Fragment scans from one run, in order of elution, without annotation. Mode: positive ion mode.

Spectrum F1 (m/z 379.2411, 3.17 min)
133.082 <76>, 147.065 <78>, 156.077 <58>, 245.994 <68>, 249.121 <100>, 267.012 <60>, 281.980 <71>, 326.714 <70>, 331.218 <63>, 334.356 <68>, 334.872 <96>, 339.037 <77>, 360.391 <81>, 369.199 <79>

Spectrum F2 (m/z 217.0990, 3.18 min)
125.039 <39>, 155.128 <38>, 157.034 <24>, 157.084 <100>, 158.087 <22>, 198.957 <56>

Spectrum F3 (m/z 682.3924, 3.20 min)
145.070 <60>, 147.019 <21>, 147.045 <69>, 270.019 <19>, 337.864 <19>, 368.202 <23>, 441.022 <17>, 528.333 <18>, 587.460 <22>, 614.576 <18>, 619.966 <17>, 628.443 <19>, 678.890 <20>, 682.399 <100>

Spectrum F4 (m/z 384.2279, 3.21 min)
87.042 <6>, 89.060 <84>, 131.068 <5>, 133.085 <100>, 133.112 <6>, 134.093 <9>, 155.099 <10>, 177.110 <64>, 199.124 <11>, 221.137 <17>, 239.145 <6>, 265.163 <5>, 283.175 <15>, 327.196 <7>

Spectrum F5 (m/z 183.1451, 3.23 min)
100.075 <13>, 131.975 <5>, 141.957 <11>, 156.136 <85>, 157.141 <16>, 159.030 <4>, 159.965 <20>, 177.978 <4>, 183.147 <100>

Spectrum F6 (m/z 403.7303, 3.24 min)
89.058 <72>, 133.086 <100>, 151.098 <13>, 168.142 <14>, 175.093 <14>, 177.116 <52>, 203.068 <13>, 211.064 <20>, 218.095 <15>, 265.171 <14>, 284.829 <19>, 302.076 <13>, 375.126 <25>, 388.886 <13>

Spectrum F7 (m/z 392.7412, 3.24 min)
107.072 <40>, 133.084 <100>, 136.082 <63>, 141.156 <41>, 149.018 <50>, 161.058 <44>, 177.108 <59>, 193.058 <41>, 297.852 <41>, 328.158 <48>, 335.181 <43>, 351.863 <42>, 357.133 <49>, 391.170 <45>

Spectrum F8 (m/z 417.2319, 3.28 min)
89.059 <100>, 130.999 <11>, 133.085 <81>, 155.100 <15>, 177.108 <33>, 181.048 <11>, 195.099 <12>, 210.110 <16>, 228.124 <11>, 232.125 <15>, 233.075 <14>, 339.887 <10>, 350.109 <14>, 380.115 <11>

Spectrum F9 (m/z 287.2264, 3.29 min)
93.069 <5>, 102.088 <13>, 123.116 <11>, 144.956 <5>, 184.168 <100>, 186.177 <19>, 209.068 <10>, 227.033 <8>, 229.908 <13>, 243.015 <9>, 264.913 <15>, 268.947 <12>, 271.918 <16>, 277.094 <13>

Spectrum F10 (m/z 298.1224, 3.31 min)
95.088 <28>, 110.060 <31>, 112.036 <32>, 125.057 <43>, 151.040 <63>, 177.095 <32>, 188.104 <29>, 206.114 <32>, 224.089 <30>, 247.085 <28>, 252.119 <100>, 254.136 <36>, 260.902 <30>, 279.135 <64>

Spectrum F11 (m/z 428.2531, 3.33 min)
89.060 <43>, 113.064 <5>, 117.108 <5>, 124.079 <5>, 131.070 <6>, 133.086 <100>, 135.091 <6>, 177.111 <33>, 199.124 <9>, 217.050 <5>, 221.135 <16>, 265.160 <6>, 392.305 <6>, 415.251 <10>

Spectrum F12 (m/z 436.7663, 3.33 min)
89.059 <88>, 102.067 <12>, 133.085 <100>, 177.113 <95>, 188.100 <13>, 200.119 <12>, 210.116 <25>, 221.141 <16>, 232.125 <13>, 261.126 <13>, 265.161 <15>, 283.174 <24>, 287.182 <14>, 428.265 <25>

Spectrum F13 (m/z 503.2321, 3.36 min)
189.042 <25>, 207.051 <23>, 233.072 <27>, 240.109 <13>, 251.078 <45>, 277.097 <45>, 370.173 <15>, 458.225 <13>, 469.244 <62>, 469.748 <29>, 472.257 <29>, 480.235 <100>, 480.740 <47>, 481.251 <18>

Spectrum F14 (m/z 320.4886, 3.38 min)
133.059 <62>, 151.039 <100>, 153.054 <61>, 211.152 <56>, 222.017 <49>, 229.120 <73>, 232.923 <70>, 238.047 <76>, 240.126 <70>, 277.089 <47>, 300.873 <35>, 301.043 <37>, 301.147 <54>, 310.104 <55>

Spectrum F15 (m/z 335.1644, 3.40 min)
89.060 <57>, 161.062 <31>, 174.072 <39>, 183.074 <31>, 189.041 <43>, 196.084 <60>, 218.098 <58>, 233.064 <47>, 240.113 <56>, 251.084 <52>, 262.119 <39>, 277.091 <100>, 321.121 <29>, 333.063 <65>

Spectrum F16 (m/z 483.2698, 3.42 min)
89.059 <73>, 133.085 <100>, 134.090 <14>, 166.088 <12>, 175.093 <15>, 177.110 <37>, 178.117 <14>, 199.099 <8>, 221.135 <14>, 232.126 <21>, 254.139 <10>, 276.148 <12>, 283.171 <21>, 385.053 <8>

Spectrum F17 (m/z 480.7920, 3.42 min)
89.060 <27>, 90.061 <35>, 102.066 <22>, 133.084 <72>, 157.081 <23>, 175.101 <21>, 177.109 <100>, 241.035 <23>, 261.130 <24>, 265.164 <26>, 283.173 <27>, 327.197 <38>, 384.109 <25>, 393.195 <23>

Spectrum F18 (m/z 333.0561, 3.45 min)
161.056 <4>, 199.096 <5>, 228.224 <7>, 239.931 <5>, 250.150 <5>, 257.080 <6>, 274.074 <5>, 279.214 <5>, 310.261 <4>, 313.106 <5>, 313.271 <4>, 331.060 <4>, 331.207 <16>, 333.060 <100>

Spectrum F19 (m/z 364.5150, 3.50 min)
89.059 <98>, 133.086 <100>, 139.050 <25>, 152.058 <31>, 174.072 <46>, 177.111 <77>, 196.085 <25>, 233.071 <25>, 239.147 <27>, 240.113 <36>, 248.798 <25>, 277.092 <29>, 284.138 <24>, 358.192 <22>

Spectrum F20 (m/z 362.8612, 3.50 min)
89.059 <27>, 110.030 <22>, 117.090 <18>, 133.086 <100>, 161.067 <19>, 177.113 <41>, 196.084 <17>, 199.120 <39>, 207.052 <16>, 221.143 <21>, 233.074 <28>, 262.121 <30>, 277.090 <20>, 283.175 <20>

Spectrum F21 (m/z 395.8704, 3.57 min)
89.059 <45>, 124.080 <12>, 133.084 <100>, 164.104 <11>, 166.089 <13>, 177.111 <41>, 199.124 <10>, 221.136 <14>, 233.069 <13>, 277.096 <9>, 283.171 <16>, 393.869 <29>, 394.203 <28>, 395.876 <18>

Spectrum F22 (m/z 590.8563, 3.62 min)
133.087 <100>, 133.114 <21>, 144.074 <27>, 177.112 <59>, 210.109 <24>, 221.136 <26>, 232.133 <21>, 257.134 <19>, 273.081 <21>, 322.819 <20>, 370.100 <20>, 435.220 <21>, 438.021 <23>, 483.127 <19>

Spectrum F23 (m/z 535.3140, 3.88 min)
89.059 <54>, 133.086 <100>, 155.093 <16>, 175.097 <26>, 177.113 <53>, 178.114 <17>, 186.115 <20>, 205.110 <16>, 221.136 <67>, 283.176 <39>, 350.175 <14>, 371.225 <19>, 533.325 <19>, 533.494 <14>

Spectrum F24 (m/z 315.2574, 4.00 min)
212.200 <100>, 213.203 <13>

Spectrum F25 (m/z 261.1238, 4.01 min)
175.063 <70>, 204.941 <100>, 209.074 <89>, 220.898 <28>, 221.898 <34>, 231.129 <60>, 233.062 <63>, 238.908 <40>, 243.105 <63>, 243.908 <56>, 259.116 <44>

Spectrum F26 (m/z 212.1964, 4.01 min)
166.987 <10>, 193.946 <15>, 195.119 <12>, 195.168 <9>, 196.079 <18>, 212.200 <100>

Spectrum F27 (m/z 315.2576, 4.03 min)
212.199 <100>, 213.203 <13>

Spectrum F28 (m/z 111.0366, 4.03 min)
87.004 <42>, 88.021 <100>, 97.029 <79>, 99.013 <38>, 109.039 <42>

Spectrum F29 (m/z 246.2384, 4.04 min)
165.018 <67>, 190.916 <13>, 191.899 <55>, 206.977 <50>, 226.125 <100>, 229.994 <45>, 230.932 <72>, 243.754 <14>

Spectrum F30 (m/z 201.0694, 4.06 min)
176.979 <87>, 177.967 <100>, 184.171 <63>

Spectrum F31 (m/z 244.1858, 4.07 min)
163.149 <4>, 180.177 <12>, 226.180 <100>, 227.182 <14>

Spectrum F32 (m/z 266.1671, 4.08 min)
109.102 <8>, 145.047 <15>, 164.116 <6>, 185.910 <6>, 210.047 <5>, 219.104 <3>, 244.084 <6>, 261.029 <9>, 266.170 <100>

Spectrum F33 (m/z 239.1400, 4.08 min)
83.087 <48>, 153.002 <25>, 163.073 <100>, 163.107 <35>, 194.975 <5>, 195.024 <35>, 208.932 <45>, 209.127 <19>, 221.060 <17>, 221.119 <32>

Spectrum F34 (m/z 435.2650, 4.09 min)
80.056 <100>, 151.109 <62>, 272.253 <59>, 283.150 <57>, 313.211 <57>, 321.170 <99>, 322.895 <73>, 339.671 <60>, 378.728 <71>, 380.852 <70>, 396.169 <59>, 413.224 <58>, 425.214 <73>, 433.240 <74>

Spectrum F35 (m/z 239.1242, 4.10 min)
89.059 <16>, 105.032 <30>, 117.094 <14>, 133.084 <29>, 163.075 <100>, 164.074 <25>, 174.996 <12>, 198.067 <17>, 220.082 <15>, 221.040 <17>

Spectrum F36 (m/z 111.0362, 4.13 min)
79.018 <100>, 88.021 <39>, 96.006 <76>, 99.009 <72>

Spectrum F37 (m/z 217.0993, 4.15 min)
157.083 <50>, 162.082 <100>, 170.964 <80>, 192.987 <77>, 201.158 <21>, 209.067 <68>

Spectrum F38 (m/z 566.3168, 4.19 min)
89.062 <35>, 103.084 <33>, 133.086 <100>, 168.114 <26>, 292.103 <28>, 327.195 <46>, 354.130 <37>, 381.861 <31>, 454.099 <25>, 471.468 <31>, 526.607 <28>, 563.354 <56>, 563.840 <39>, 564.356 <26>

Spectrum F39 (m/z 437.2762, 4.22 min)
103.071 <65>, 104.084 <32>, 133.087 <47>, 147.108 <33>, 149.124 <22>, 161.120 <33>, 162.065 <26>, 196.912 <31>, 273.020 <32>, 328.231 <27>, 364.195 <26>, 385.240 <25>, 409.027 <24>, 435.286 <100>

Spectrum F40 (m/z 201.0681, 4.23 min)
159.973 <62>, 165.138 <100>, 172.957 <41>, 177.021 <34>, 183.149 <40>

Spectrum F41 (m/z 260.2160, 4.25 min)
88.075 <100>, 199.169 <58>, 203.026 <33>, 214.912 <22>

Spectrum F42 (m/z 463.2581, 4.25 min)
103.074 <86>, 117.089 <66>, 133.084 <100>, 180.104 <89>, 182.070 <38>, 224.129 <46>, 261.144 <43>, 266.044 <46>, 268.154 <39>, 363.205 <41>, 405.223 <38>, 428.849 <51>, 446.862 <45>, 460.259 <38>

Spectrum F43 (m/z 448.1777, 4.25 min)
89.056 <100>, 90.063 <43>, 103.077 <56>, 152.969 <46>, 183.069 <38>, 193.127 <43>, 217.093 <50>, 219.039 <41>, 290.148 <38>, 328.914 <43>, 343.224 <43>, 363.361 <47>, 429.946 <56>, 437.835 <54>

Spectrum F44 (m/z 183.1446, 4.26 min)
82.091 <35>, 97.085 <36>, 109.109 <19>, 111.118 <81>, 111.142 <27>, 112.119 <27>, 125.963 <23>, 131.973 <43>, 138.128 <89>, 156.138 <45>, 159.963 <28>, 165.136 <100>

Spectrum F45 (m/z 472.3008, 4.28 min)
103.075 <100>, 147.100 <71>, 148.079 <45>, 169.110 <42>, 173.119 <62>, 184.078 <61>, 195.130 <50>, 219.120 <47>, 245.067 <65>, 245.136 <42>, 301.180 <57>, 310.913 <58>, 315.190 <77>, 319.101 <82>

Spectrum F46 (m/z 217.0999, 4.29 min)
107.087 <8>, 126.908 <3>, 135.077 <8>, 157.081 <6>, 158.060 <9>, 198.136 <1>, 217.104 <100>

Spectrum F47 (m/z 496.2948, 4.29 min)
89.063 <20>, 103.075 <48>, 104.068 <23>, 117.090 <22>, 129.095 <32>, 133.087 <21>, 147.100 <100>, 177.115 <24>, 188.098 <21>, 198.133 <25>, 327.196 <34>, 437.212 <21>, 442.482 <27>, 493.953 <20>

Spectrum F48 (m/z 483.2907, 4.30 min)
103.139 <75>, 118.093 <72>, 133.085 <73>, 184.128 <100>, 218.103 <62>, 232.144 <77>, 243.122 <74>, 327.191 <66>, 394.374 <78>, 422.121 <81>, 429.277 <65>, 446.851 <65>, 464.882 <75>, 469.040 <78>

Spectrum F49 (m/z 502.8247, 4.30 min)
103.077 <100>, 117.091 <56>, 133.084 <67>, 177.110 <66>, 245.146 <28>, 270.193 <28>, 328.162 <29>, 410.831 <27>, 420.825 <27>, 422.150 <25>, 425.184 <35>, 437.157 <27>, 469.752 <27>, 495.453 <34>

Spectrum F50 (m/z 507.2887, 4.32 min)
103.072 <20>, 103.098 <20>, 125.093 <20>, 133.083 <41>, 134.090 <24>, 137.054 <24>, 162.992 <19>, 177.109 <33>, 179.098 <20>, 213.138 <26>, 370.875 <28>, 438.220 <19>, 505.295 <39>, 507.293 <100>

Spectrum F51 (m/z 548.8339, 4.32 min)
89.062 <24>, 103.076 <100>, 133.085 <21>, 147.100 <53>, 161.119 <20>, 173.095 <33>, 177.109 <21>, 235.145 <21>, 239.139 <25>, 268.167 <25>, 301.163 <28>, 546.362 <45>, 547.288 <34>, 547.326 <20>

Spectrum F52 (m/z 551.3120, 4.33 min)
103.075 <38>, 117.090 <11>, 133.086 <13>, 147.101 <22>, 165.096 <7>, 199.122 <7>, 405.243 <8>, 502.522 <8>, 535.186 <8>, 548.316 <11>, 548.835 <13>, 549.294 <11>, 549.358 <16>, 551.320 <100>

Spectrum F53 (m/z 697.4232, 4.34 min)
133.097 <4>, 147.100 <4>, 177.111 <4>, 183.113 <4>, 237.152 <4>, 267.179 <4>, 323.319 <5>, 333.842 <5>, 486.228 <4>, 524.849 <5>, 686.040 <5>, 691.812 <5>, 694.489 <7>, 697.433 <100>

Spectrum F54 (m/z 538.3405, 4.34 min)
89.058 <100>, 103.073 <78>, 133.086 <44>, 147.103 <44>, 149.096 <33>, 202.104 <46>, 282.331 <28>, 313.207 <29>, 466.337 <30>, 491.251 <35>, 535.324 <63>, 536.269 <41>, 536.319 <69>, 536.816 <31>

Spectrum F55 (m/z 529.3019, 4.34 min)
103.074 <64>, 113.059 <62>, 117.090 <82>, 133.082 <79>, 162.100 <64>, 217.122 <89>, 237.156 <70>, 427.326 <69>, 464.805 <69>, 497.160 <63>, 507.489 <100>, 509.998 <71>, 511.679 <65>, 518.702 <68>

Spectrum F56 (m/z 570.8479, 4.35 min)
102.064 <13>, 103.074 <100>, 117.090 <37>, 147.103 <23>, 166.092 <19>, 191.125 <16>, 205.152 <13>, 327.196 <21>, 340.357 <14>, 391.373 <14>, 450.336 <15>, 481.447 <13>, 569.316 <16>, 570.849 <74>

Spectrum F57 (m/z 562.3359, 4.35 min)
85.065 <13>, 87.086 <11>, 103.076 <100>, 117.089 <31>, 147.101 <30>, 161.116 <14>, 177.116 <12>, 191.134 <16>, 209.124 <12>, 286.829 <13>, 395.312 <12>, 456.127 <12>, 460.005 <14>, 460.320 <14>

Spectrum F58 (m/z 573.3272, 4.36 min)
103.077 <27>, 121.095 <7>, 133.084 <21>, 147.098 <17>, 157.082 <9>, 161.117 <11>, 184.113 <8>, 191.123 <12>, 241.142 <7>, 265.178 <9>, 570.341 <15>, 570.843 <23>, 571.348 <12>, 573.335 <100>

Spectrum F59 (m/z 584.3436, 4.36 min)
89.059 <26>, 103.075 <100>, 104.079 <13>, 133.085 <17>, 147.099 <90>, 221.142 <14>, 246.144 <14>, 247.126 <13>, 253.161 <12>, 279.177 <15>, 287.146 <17>, 381.251 <12>, 400.365 <13>, 407.832 <14>

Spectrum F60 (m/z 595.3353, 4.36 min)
103.073 <53>, 139.049 <24>, 147.101 <31>, 158.088 <25>, 177.111 <35>, 191.128 <23>, 239.143 <35>, 343.215 <23>, 396.143 <24>, 408.231 <32>, 592.330 <42>, 592.375 <27>, 592.873 <100>, 593.362 <60>

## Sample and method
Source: Homo sapiens
Mass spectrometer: maXis
This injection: material: facial skin swab; method: C18 reverse phase, ESI positive, maXis; clinical group: healthy; extract: ethanol-water 1:1
Project: Shiseido skin samples
